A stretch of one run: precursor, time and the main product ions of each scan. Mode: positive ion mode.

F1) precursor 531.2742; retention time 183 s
mass/charge = 531.272, 119.085, 413.265, 133.064, 444.378, 464.386, 431.383, 263.127, 397.200, 391.283
relative abundance = 100, 93, 18, 18, 11, 10, 10, 10, 9, 8

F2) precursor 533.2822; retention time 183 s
mass/charge = 531.271, 119.085, 413.263, 263.126, 397.198, 431.383, 464.384, 133.064, 444.380, 533.278
relative abundance = 100, 19, 14, 13, 9, 9, 9, 8, 7, 7

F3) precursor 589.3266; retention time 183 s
mass/charge = 531.270, 59.062, 589.324, 413.264, 464.384, 533.272, 431.387, 263.125, 397.198, 444.378
relative abundance = 100, 32, 26, 15, 12, 11, 9, 9, 8, 8

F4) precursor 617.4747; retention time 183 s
mass/charge = 531.271, 617.470, 589.323, 464.383, 533.280, 413.264, 337.232, 263.127, 431.383, 397.201
relative abundance = 100, 80, 30, 15, 12, 9, 8, 8, 8, 7

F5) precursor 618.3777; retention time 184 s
mass/charge = 531.272, 589.326, 337.231, 444.377, 533.280, 413.263, 397.197, 464.377, 431.388, 391.282
relative abundance = 100, 28, 14, 13, 12, 11, 11, 10, 9, 7

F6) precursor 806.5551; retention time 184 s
mass/charge = 806.549, 617.475, 531.273, 618.477, 184.073, 589.328, 337.238, 788.545, 464.384, 413.268
relative abundance = 100, 72, 58, 31, 22, 16, 11, 9, 8, 6

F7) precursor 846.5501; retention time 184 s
mass/charge = 836.542, 846.549, 806.552, 184.072, 617.470, 653.470, 777.466, 531.273, 818.529, 828.539
relative abundance = 100, 72, 33, 24, 15, 14, 12, 9, 8, 6

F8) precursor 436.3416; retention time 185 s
mass/charge = 149.023, 391.287, 279.156, 57.074, 167.034, 184.072, 424.332, 71.088, 424.289, 113.136
relative abundance = 100, 38, 15, 13, 9, 8, 7, 6, 5, 4

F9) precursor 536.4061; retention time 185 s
mass/charge = 536.401, 149.023, 436.341, 391.285, 449.351, 424.376, 167.032, 184.071, 419.349, 104.108
relative abundance = 100, 94, 87, 67, 36, 34, 32, 17, 16, 15

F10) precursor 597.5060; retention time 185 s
mass/charge = 536.406, 532.273, 575.465, 557.453, 577.477, 577.332, 219.174, 436.338, 559.466, 279.231
relative abundance = 100, 66, 58, 57, 41, 41, 39, 37, 31, 31

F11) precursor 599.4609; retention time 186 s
mass/charge = 599.462, 597.447, 532.274, 536.410, 557.456, 219.174, 575.469, 577.330, 436.342, 577.480
relative abundance = 100, 44, 17, 14, 11, 11, 9, 6, 6, 5

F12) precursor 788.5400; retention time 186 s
mass/charge = 788.543, 184.072, 700.451, 664.452, 599.463, 770.529, 597.447, 641.377, 659.282, 517.383
relative abundance = 100, 28, 27, 23, 18, 9, 5, 4, 4, 4

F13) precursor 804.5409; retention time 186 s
mass/charge = 788.542, 804.538, 184.073, 700.451, 664.453, 770.533, 599.462, 641.374, 413.267, 414.268
relative abundance = 100, 44, 31, 19, 14, 13, 10, 4, 4, 3

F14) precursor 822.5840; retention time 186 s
mass/charge = 822.582, 812.540, 788.542, 804.540, 184.073, 794.531, 776.521, 770.537, 664.450, 700.450
relative abundance = 100, 77, 29, 28, 28, 21, 14, 5, 4, 3

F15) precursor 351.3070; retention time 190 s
mass/charge = 351.306, 327.290, 327.078, 302.302, 327.318, 152.061, 271.257, 153.069
relative abundance = 100, 28, 10, 10, 3, 2, 2, 1

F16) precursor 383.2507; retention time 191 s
mass/charge = 327.288, 345.299, 351.306, 253.251, 341.234, 362.325, 271.264, 359.246, 383.254
relative abundance = 100, 42, 21, 18, 7, 6, 5, 5, 5

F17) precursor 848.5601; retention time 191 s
mass/charge = 814.555, 848.560, 796.546, 184.072, 778.533, 830.539, 678.468
relative abundance = 100, 44, 29, 29, 11, 3, 3

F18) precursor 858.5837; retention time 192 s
mass/charge = 858.576, 814.557, 848.562, 796.546, 184.073, 840.568, 778.534, 830.554, 822.556, 799.448
relative abundance = 100, 96, 95, 28, 28, 15, 9, 6, 4, 4

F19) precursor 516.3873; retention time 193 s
mass/charge = 413.264, 355.247, 516.386, 369.288, 391.282, 327.251, 149.022, 301.138, 408.307, 266.172
relative abundance = 100, 15, 11, 10, 8, 7, 7, 6, 5, 3

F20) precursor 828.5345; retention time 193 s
mass/charge = 619.489, 828.537, 413.266, 339.250, 524.369, 184.072, 355.247, 516.386
relative abundance = 100, 65, 14, 13, 11, 10, 4, 3

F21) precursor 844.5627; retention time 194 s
mass/charge = 838.557, 820.547, 802.537, 844.563, 184.072, 836.537, 779.481, 828.538, 777.467, 655.486
relative abundance = 100, 65, 55, 45, 32, 28, 7, 6, 4, 4

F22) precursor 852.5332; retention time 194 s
mass/charge = 852.536, 838.556, 844.557, 820.547, 802.536, 836.539, 184.072, 793.455, 661.498, 785.492
relative abundance = 100, 69, 68, 41, 35, 17, 14, 10, 8, 7

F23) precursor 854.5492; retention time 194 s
mass/charge = 854.551, 852.534, 838.556, 844.561, 820.549, 802.533, 793.463, 836.543, 184.072, 669.468
relative abundance = 100, 76, 29, 22, 19, 17, 15, 15, 12, 7

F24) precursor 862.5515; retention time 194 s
mass/charge = 856.565, 862.552, 854.548, 838.556, 852.532, 184.072, 820.544, 844.554, 803.478, 836.542
relative abundance = 100, 85, 38, 23, 17, 15, 11, 9, 6, 5

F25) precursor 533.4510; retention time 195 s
mass/charge = 496.344, 444.343, 184.072, 520.343, 444.382, 496.369, 119.085, 533.450, 520.381, 444.405
relative abundance = 100, 51, 34, 25, 23, 22, 19, 15, 15, 14

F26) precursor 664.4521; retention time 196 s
mass/charge = 219.174, 664.452, 597.396, 184.073, 602.352, 597.447, 602.482, 611.463, 580.376, 384.193
relative abundance = 100, 85, 76, 28, 23, 22, 17, 11, 10, 4

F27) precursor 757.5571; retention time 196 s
mass/charge = 664.450, 219.173, 597.399, 184.073, 413.264, 597.444, 602.476, 602.354, 611.465, 757.553
relative abundance = 100, 59, 50, 45, 42, 19, 16, 14, 13, 11

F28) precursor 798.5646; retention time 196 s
mass/charge = 776.540, 798.556, 664.451, 184.073, 413.266, 391.284, 597.399, 780.545, 219.174, 149.023
relative abundance = 100, 95, 69, 55, 55, 50, 34, 18, 14, 13

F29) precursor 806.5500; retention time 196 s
mass/charge = 806.551, 798.556, 184.073, 776.540, 391.284, 664.452, 413.266, 780.547, 597.399, 611.463
relative abundance = 100, 58, 34, 31, 24, 20, 15, 13, 9, 4

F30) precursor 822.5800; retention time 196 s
mass/charge = 822.580, 806.552, 184.073, 798.552, 776.541, 664.453, 780.547, 391.283, 804.549, 413.265
relative abundance = 100, 87, 34, 33, 16, 10, 8, 8, 7, 6

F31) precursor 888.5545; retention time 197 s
mass/charge = 822.565, 840.570, 804.550, 888.557, 184.073, 806.551, 798.553
relative abundance = 100, 80, 66, 36, 33, 11, 4

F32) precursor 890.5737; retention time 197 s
mass/charge = 890.572, 822.563, 840.570, 888.559, 804.550, 184.073, 806.548, 830.549, 872.562, 798.559
relative abundance = 100, 96, 77, 74, 60, 28, 11, 6, 6, 4

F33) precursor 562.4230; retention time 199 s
mass/charge = 367.280, 562.420, 341.229, 436.340, 149.022, 391.282, 431.381, 327.251, 167.033, 527.397
relative abundance = 100, 78, 49, 45, 41, 39, 32, 11, 11, 10

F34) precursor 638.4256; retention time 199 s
mass/charge = 562.420, 367.281, 341.230, 436.340, 391.284, 431.385, 327.251, 638.430, 527.391, 59.063
relative abundance = 100, 66, 55, 26, 23, 19, 18, 16, 15, 10

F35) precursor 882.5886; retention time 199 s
mass/charge = 882.578, 562.420, 638.307, 864.571, 367.281, 184.072, 341.230, 638.431, 638.347, 846.567
relative abundance = 100, 27, 19, 17, 14, 14, 10, 8, 7, 7

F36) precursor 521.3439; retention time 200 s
mass/charge = 327.288, 521.346, 345.301, 253.253, 362.325, 327.245, 478.396, 271.261, 327.079, 195.099
relative abundance = 100, 65, 48, 22, 11, 11, 10, 10, 9, 6

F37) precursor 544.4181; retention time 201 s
mass/charge = 327.288, 521.340, 345.299, 544.419, 253.251, 377.229, 478.371, 327.079, 271.259, 341.229
relative abundance = 100, 94, 55, 21, 17, 8, 8, 8, 7, 7

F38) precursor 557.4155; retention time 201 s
mass/charge = 521.340, 59.062, 557.408, 544.416, 327.286, 544.427, 345.296, 544.391
relative abundance = 100, 63, 40, 22, 17, 11, 5, 4

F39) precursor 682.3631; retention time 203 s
mass/charge = 637.308, 682.364, 659.296, 654.331, 581.272
relative abundance = 100, 86, 61, 7, 6

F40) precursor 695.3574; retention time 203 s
mass/charge = 695.360, 682.363, 637.312, 659.291, 59.062, 581.275, 654.333
relative abundance = 100, 75, 72, 37, 13, 6, 3

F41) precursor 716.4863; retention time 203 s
mass/charge = 695.361, 682.364, 637.309, 659.301, 716.486, 184.072, 654.329, 581.272
relative abundance = 100, 49, 46, 22, 20, 6, 4, 4

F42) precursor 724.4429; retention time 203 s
mass/charge = 695.356, 682.362, 716.483, 637.305, 659.292, 637.343, 88.113, 184.073
relative abundance = 100, 55, 32, 30, 20, 11, 10, 9

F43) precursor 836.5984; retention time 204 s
mass/charge = 812.540, 777.466, 653.472, 184.073, 818.585, 794.529, 753.466, 629.472, 678.467, 800.579
relative abundance = 100, 53, 32, 25, 16, 15, 13, 11, 6, 6

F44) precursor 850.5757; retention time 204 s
mass/charge = 836.547, 850.576, 777.464, 653.472, 184.072, 818.587
relative abundance = 100, 54, 20, 14, 10, 6

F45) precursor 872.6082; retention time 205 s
mass/charge = 850.576, 836.539, 184.072, 836.598, 814.556, 796.547, 854.544, 777.463, 778.531, 653.472
relative abundance = 100, 59, 23, 20, 14, 10, 10, 9, 7, 6

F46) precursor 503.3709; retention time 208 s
mass/charge = 284.295, 503.370, 383.334, 284.239, 157.100, 194.207
relative abundance = 100, 31, 18, 15, 3, 3

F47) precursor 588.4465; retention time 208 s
mass/charge = 552.399, 284.294, 588.445, 399.272, 383.318, 503.369, 553.409, 184.073, 227.127, 427.306
relative abundance = 100, 80, 70, 65, 53, 37, 35, 32, 26, 23

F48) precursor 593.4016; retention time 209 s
mass/charge = 593.400, 552.399, 588.444, 383.316, 553.408, 399.271, 284.293, 503.368, 227.126, 427.303
relative abundance = 100, 63, 39, 38, 35, 34, 25, 21, 18, 14

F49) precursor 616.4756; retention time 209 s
mass/charge = 593.399, 594.405, 616.476, 552.404, 559.472, 383.317, 588.444, 399.274, 553.406, 577.481
relative abundance = 100, 53, 29, 29, 25, 17, 17, 16, 13, 13

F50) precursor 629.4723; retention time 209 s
mass/charge = 593.402, 594.402, 616.480, 552.404, 629.471, 553.405, 588.441, 577.480, 503.370, 399.278
relative abundance = 100, 64, 45, 42, 30, 26, 26, 20, 20, 19

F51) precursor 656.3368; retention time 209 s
mass/charge = 639.307, 593.398, 594.406, 616.476, 629.468, 552.402, 559.474, 656.337, 553.408, 588.438
relative abundance = 100, 97, 56, 41, 36, 35, 26, 24, 19, 18

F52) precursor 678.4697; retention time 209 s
mass/charge = 678.466, 639.308, 593.400, 184.073, 594.404, 656.338, 616.475, 552.401, 629.474, 588.447
relative abundance = 100, 69, 39, 28, 19, 18, 17, 9, 8, 7

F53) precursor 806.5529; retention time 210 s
mass/charge = 806.553, 184.073, 678.466, 639.310, 593.400, 594.405, 772.544, 706.466, 616.475, 656.333
relative abundance = 100, 23, 18, 10, 5, 3, 3, 2, 2, 2

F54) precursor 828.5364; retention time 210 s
mass/charge = 806.552, 828.533, 184.073, 678.465, 639.309, 769.446, 772.542
relative abundance = 100, 57, 26, 12, 5, 3, 3

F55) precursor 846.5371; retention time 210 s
mass/charge = 828.533, 806.551, 846.542, 184.073, 678.468, 769.446, 810.523, 772.546, 639.306
relative abundance = 100, 87, 74, 28, 9, 7, 6, 4, 4

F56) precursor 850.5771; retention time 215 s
mass/charge = 830.550, 850.569, 816.572, 812.539, 184.073, 798.557, 794.535, 780.549, 792.560, 753.466
relative abundance = 100, 60, 43, 29, 24, 18, 6, 6, 4, 3

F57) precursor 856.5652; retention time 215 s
mass/charge = 856.567, 850.568, 830.550, 184.073, 816.569, 812.538, 838.555, 798.559, 792.562, 820.545
relative abundance = 100, 63, 49, 21, 19, 14, 10, 9, 4, 3

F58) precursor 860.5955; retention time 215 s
mass/charge = 860.593, 856.568, 850.571, 830.549, 184.073, 842.587, 838.558, 816.569, 812.544, 824.576
relative abundance = 100, 80, 27, 25, 21, 16, 11, 9, 6, 6

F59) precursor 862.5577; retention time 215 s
mass/charge = 860.593, 862.560, 856.565, 842.588, 184.073, 850.567, 830.551, 801.466, 803.482, 824.572
relative abundance = 100, 96, 52, 30, 20, 19, 14, 9, 9, 7

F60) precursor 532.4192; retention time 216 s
mass/charge = 381.297, 497.378, 343.246, 355.283, 515.396, 371.277, 341.295, 532.422, 125.094, 119.089
relative abundance = 100, 49, 41, 38, 35, 26, 24, 24, 20, 16

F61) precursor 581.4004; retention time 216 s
mass/charge = 381.294, 581.401, 343.248, 355.283, 371.275, 497.387, 521.334, 515.411, 201.147, 497.371
relative abundance = 100, 97, 75, 66, 47, 40, 35, 25, 24, 23

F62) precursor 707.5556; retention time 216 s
mass/charge = 613.482, 581.399, 381.296, 707.548, 343.249, 497.385, 521.344, 532.413, 59.063, 371.276
relative abundance = 100, 52, 32, 24, 23, 22, 21, 18, 12, 12

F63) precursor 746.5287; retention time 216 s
mass/charge = 728.519, 746.530, 184.073, 613.484, 581.401, 381.297, 497.379, 707.553, 343.250, 707.477
relative abundance = 100, 83, 59, 54, 43, 27, 21, 16, 14, 14

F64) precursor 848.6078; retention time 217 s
mass/charge = 838.557, 790.558, 820.547, 832.564, 184.073, 802.536, 779.477, 772.543, 818.577, 655.488
relative abundance = 100, 39, 30, 27, 26, 16, 8, 7, 7, 6

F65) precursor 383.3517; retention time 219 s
mass/charge = 310.309, 332.292, 149.056, 149.137, 310.208, 275.281, 109.100, 67.057, 293.277, 365.313
relative abundance = 100, 30, 12, 9, 9, 8, 7, 6, 5, 5

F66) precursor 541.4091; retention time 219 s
mass/charge = 383.330, 310.311, 293.284, 332.294, 383.300, 275.270, 355.241, 157.098, 293.188
relative abundance = 100, 80, 14, 10, 10, 4, 4, 3, 3

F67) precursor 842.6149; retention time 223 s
mass/charge = 824.577, 806.566, 780.552, 184.072, 798.560, 674.436, 762.540
relative abundance = 100, 60, 47, 34, 13, 6, 3

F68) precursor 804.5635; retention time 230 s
mass/charge = 804.569, 786.562, 401.340, 184.072, 413.265, 414.268, 772.546, 754.535, 383.330, 728.520
relative abundance = 100, 19, 19, 17, 10, 10, 9, 7, 1, 1

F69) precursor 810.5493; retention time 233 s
mass/charge = 788.541, 751.449, 627.457, 184.073, 792.534
relative abundance = 100, 61, 42, 17, 3

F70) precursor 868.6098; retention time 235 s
mass/charge = 868.598, 850.591, 832.579, 184.073, 381.297, 336.325, 319.299, 809.448, 381.384, 685.462
relative abundance = 100, 62, 47, 25, 11, 10, 6, 5, 3, 3

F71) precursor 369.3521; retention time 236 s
mass/charge = 369.348, 135.116, 324.323, 161.129, 229.204, 119.087, 133.099, 147.118, 123.112, 175.150
relative abundance = 100, 52, 40, 40, 38, 31, 19, 19, 18, 18

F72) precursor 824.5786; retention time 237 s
mass/charge = 824.573, 770.530, 806.562, 184.072, 744.513, 752.518, 788.555
relative abundance = 100, 83, 51, 27, 13, 8, 8

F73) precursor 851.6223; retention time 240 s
mass/charge = 816.570, 184.072, 798.557, 833.587
relative abundance = 100, 17, 17, 4

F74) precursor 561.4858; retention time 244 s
mass/charge = 430.382, 297.278, 279.095, 195.015, 561.485, 174.146, 149.023, 219.057, 237.058, 430.242
relative abundance = 100, 44, 40, 32, 31, 31, 31, 22, 15, 9

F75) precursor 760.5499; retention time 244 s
mass/charge = 742.533, 760.549, 184.072, 430.387, 561.487, 370.359, 297.279, 279.090, 561.439, 219.054
relative abundance = 100, 71, 46, 28, 18, 10, 7, 7, 6, 6

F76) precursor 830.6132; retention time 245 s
mass/charge = 820.545, 637.477, 761.469, 780.551, 184.073, 812.523, 798.560
relative abundance = 100, 24, 19, 17, 13, 9, 7

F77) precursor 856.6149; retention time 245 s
mass/charge = 830.541, 820.544, 780.552, 798.560, 184.073, 812.527, 838.555, 637.477, 761.472, 772.544
relative abundance = 100, 72, 58, 51, 44, 16, 14, 11, 11, 4

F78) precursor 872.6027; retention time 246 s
mass/charge = 856.565, 780.549, 798.559, 184.073, 830.542, 820.545, 814.555, 838.557, 854.549
relative abundance = 100, 26, 18, 18, 15, 11, 8, 7, 4

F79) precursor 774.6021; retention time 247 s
mass/charge = 756.550, 184.073
relative abundance = 100, 26

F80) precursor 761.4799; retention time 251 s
mass/charge = 743.539, 219.173, 184.072, 761.479, 326.341, 585.446, 185.076, 744.451
relative abundance = 100, 40, 32, 29, 20, 12, 5, 3

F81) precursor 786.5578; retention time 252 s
mass/charge = 786.554, 768.549, 184.072, 561.483, 578.508, 543.472, 525.466
relative abundance = 100, 72, 41, 22, 9, 5, 2

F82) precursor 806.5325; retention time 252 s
mass/charge = 806.539, 788.524, 184.073, 786.557, 768.552, 561.486
relative abundance = 100, 23, 21, 17, 14, 2

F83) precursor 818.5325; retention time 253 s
mass/charge = 800.578, 184.073, 806.537, 635.463, 759.455, 788.522, 815.962
relative abundance = 100, 68, 34, 21, 21, 11, 4

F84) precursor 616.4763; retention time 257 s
mass/charge = 369.351, 616.471, 557.461, 581.440, 411.345, 455.332, 427.305, 399.271, 574.449, 227.129
relative abundance = 100, 36, 26, 21, 17, 16, 15, 13, 12, 12

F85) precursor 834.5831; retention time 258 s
mass/charge = 834.582, 822.560, 804.551, 184.073, 763.484, 639.493, 816.563, 734.493, 800.579, 746.495
relative abundance = 100, 36, 19, 17, 5, 3, 3, 2, 2, 1

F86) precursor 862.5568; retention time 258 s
mass/charge = 834.583, 862.556, 184.073, 822.559, 803.476, 804.554, 679.491, 800.578, 816.566
relative abundance = 100, 69, 11, 10, 10, 6, 5, 4, 3

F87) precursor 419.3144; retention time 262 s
mass/charge = 350.340, 184.073, 57.072, 125.000, 261.180, 140.103
relative abundance = 100, 25, 13, 7, 5, 4

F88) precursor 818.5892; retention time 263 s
mass/charge = 818.585, 800.577, 184.073, 758.548, 815.961, 759.456, 718.497
relative abundance = 100, 45, 21, 5, 1, 1, 1

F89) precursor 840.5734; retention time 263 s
mass/charge = 840.571, 818.587, 184.073, 800.577, 781.496, 822.561, 657.504, 804.552, 670.443, 672.419
relative abundance = 100, 24, 12, 10, 7, 6, 5, 1, 1, 1

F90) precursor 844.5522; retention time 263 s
mass/charge = 842.587, 824.577, 826.591, 184.073, 806.564, 808.578, 840.572, 674.437, 785.470, 661.480
relative abundance = 100, 54, 47, 33, 24, 18, 9, 9, 7, 5

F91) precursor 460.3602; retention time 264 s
mass/charge = 299.222, 460.362, 355.277, 127.112, 57.074, 271.190, 271.206, 327.265, 119.084
relative abundance = 100, 96, 49, 39, 36, 32, 29, 24, 19

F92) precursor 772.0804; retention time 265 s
mass/charge = 184.073, 647.512, 754.537, 580.433, 299.220, 355.285, 271.191, 460.362
relative abundance = 100, 55, 18, 15, 5, 3, 3, 3

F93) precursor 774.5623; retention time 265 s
mass/charge = 756.550, 774.560, 184.072, 758.346, 758.560, 757.712, 758.770, 772.547, 758.999, 758.164
relative abundance = 100, 41, 31, 14, 10, 10, 7, 6, 5, 5

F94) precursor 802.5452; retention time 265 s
mass/charge = 756.555, 184.073, 784.576
relative abundance = 100, 89, 15

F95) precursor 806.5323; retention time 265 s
mass/charge = 806.538, 756.555, 788.528, 184.073, 802.582, 784.576, 803.961, 774.564
relative abundance = 100, 23, 18, 14, 10, 10, 1, 1

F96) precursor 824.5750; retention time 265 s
mass/charge = 806.548, 824.578, 184.073, 788.526, 756.553, 784.571, 802.581
relative abundance = 100, 41, 21, 19, 9, 5, 4

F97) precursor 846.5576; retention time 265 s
mass/charge = 806.556, 843.594, 824.579, 825.581, 846.562, 184.072, 843.654, 807.572, 788.525, 675.442
relative abundance = 100, 87, 49, 46, 42, 36, 27, 16, 13, 8

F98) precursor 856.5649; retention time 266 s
mass/charge = 856.566, 806.552, 843.593, 846.560, 824.579, 184.072, 825.581, 843.653, 797.486, 838.560
relative abundance = 100, 22, 21, 17, 11, 10, 9, 7, 6, 5

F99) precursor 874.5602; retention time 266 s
mass/charge = 856.566, 874.570, 184.073, 806.555, 843.595, 838.561, 797.493, 824.574, 846.564, 825.583
relative abundance = 100, 76, 16, 8, 8, 7, 6, 5, 5, 4

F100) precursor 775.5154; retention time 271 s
mass/charge = 757.553, 184.073, 185.076, 759.352, 756.553
relative abundance = 100, 33, 9, 6, 6

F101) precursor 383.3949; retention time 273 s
mass/charge = 321.314, 383.398, 303.306, 338.343
relative abundance = 100, 30, 10, 6

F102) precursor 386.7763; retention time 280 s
mass/charge = 184.072, 124.999, 277.216, 239.235, 71.088, 55.056, 57.073, 86.098, 149.134, 123.116
relative abundance = 100, 28, 11, 8, 6, 6, 6, 5, 4, 4

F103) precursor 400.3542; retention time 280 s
mass/charge = 184.072, 400.352, 124.999, 277.215, 151.112, 333.240
relative abundance = 100, 20, 13, 7, 5, 3

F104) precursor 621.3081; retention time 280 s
mass/charge = 621.307, 509.182, 565.245, 184.073, 453.120, 335.177, 400.356, 223.051, 279.114, 271.205
relative abundance = 100, 23, 18, 16, 7, 6, 6, 6, 5, 4

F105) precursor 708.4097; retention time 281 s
mass/charge = 621.309, 509.183, 565.245, 453.121, 708.411, 279.114, 223.051, 638.335, 335.174, 271.205
relative abundance = 100, 54, 27, 18, 15, 10, 10, 8, 8, 6

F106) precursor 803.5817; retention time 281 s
mass/charge = 798.561, 780.551, 184.073, 785.576, 803.587, 185.075
relative abundance = 100, 57, 56, 44, 37, 4

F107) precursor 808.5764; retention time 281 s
mass/charge = 785.578, 798.560, 803.586, 780.553, 184.073, 808.574, 185.075, 790.570, 772.544, 186.077
relative abundance = 100, 84, 62, 46, 33, 18, 6, 6, 5, 4

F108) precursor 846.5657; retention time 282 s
mass/charge = 844.603, 846.574, 826.592, 184.072, 785.578, 798.563, 808.578, 803.586, 780.550, 828.600
relative abundance = 100, 69, 32, 23, 18, 16, 15, 12, 10, 9

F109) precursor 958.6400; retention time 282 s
mass/charge = 621.309, 958.643, 846.576, 565.246, 844.602, 509.184
relative abundance = 100, 53, 12, 7, 6, 6

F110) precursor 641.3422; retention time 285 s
mass/charge = 624.318, 641.343, 512.191, 568.256, 511.189, 623.313, 567.250
relative abundance = 100, 19, 13, 12, 8, 6, 3

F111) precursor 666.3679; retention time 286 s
mass/charge = 666.367, 621.309, 643.290, 509.183, 565.246
relative abundance = 100, 76, 34, 7, 5

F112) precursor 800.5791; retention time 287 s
mass/charge = 782.565, 800.574, 184.073, 784.394
relative abundance = 100, 69, 27, 4

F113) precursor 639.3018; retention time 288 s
mass/charge = 622.311, 510.189, 566.251, 509.185, 454.126, 621.310
relative abundance = 100, 23, 19, 8, 5, 3

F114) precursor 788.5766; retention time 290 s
mass/charge = 770.568, 788.578, 184.073, 740.557, 758.566
relative abundance = 100, 59, 22, 7, 5

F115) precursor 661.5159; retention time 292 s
mass/charge = 661.524, 621.309, 509.184, 184.072, 565.247, 453.121, 223.051, 279.114, 335.176, 271.205
relative abundance = 100, 93, 75, 60, 29, 26, 12, 11, 8, 7

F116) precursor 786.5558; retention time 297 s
mass/charge = 768.587, 184.073, 782.567, 764.556, 723.491, 369.351, 185.076
relative abundance = 100, 96, 88, 28, 5, 4, 3

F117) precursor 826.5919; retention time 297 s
mass/charge = 808.585, 826.594, 184.074, 786.570
relative abundance = 100, 94, 21, 9

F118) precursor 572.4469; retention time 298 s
mass/charge = 458.419, 325.308, 572.447, 383.278, 383.314, 174.147, 411.314, 449.339
relative abundance = 100, 23, 20, 16, 11, 9, 6, 6

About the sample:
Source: Homo sapiens
Material: plasma
Study: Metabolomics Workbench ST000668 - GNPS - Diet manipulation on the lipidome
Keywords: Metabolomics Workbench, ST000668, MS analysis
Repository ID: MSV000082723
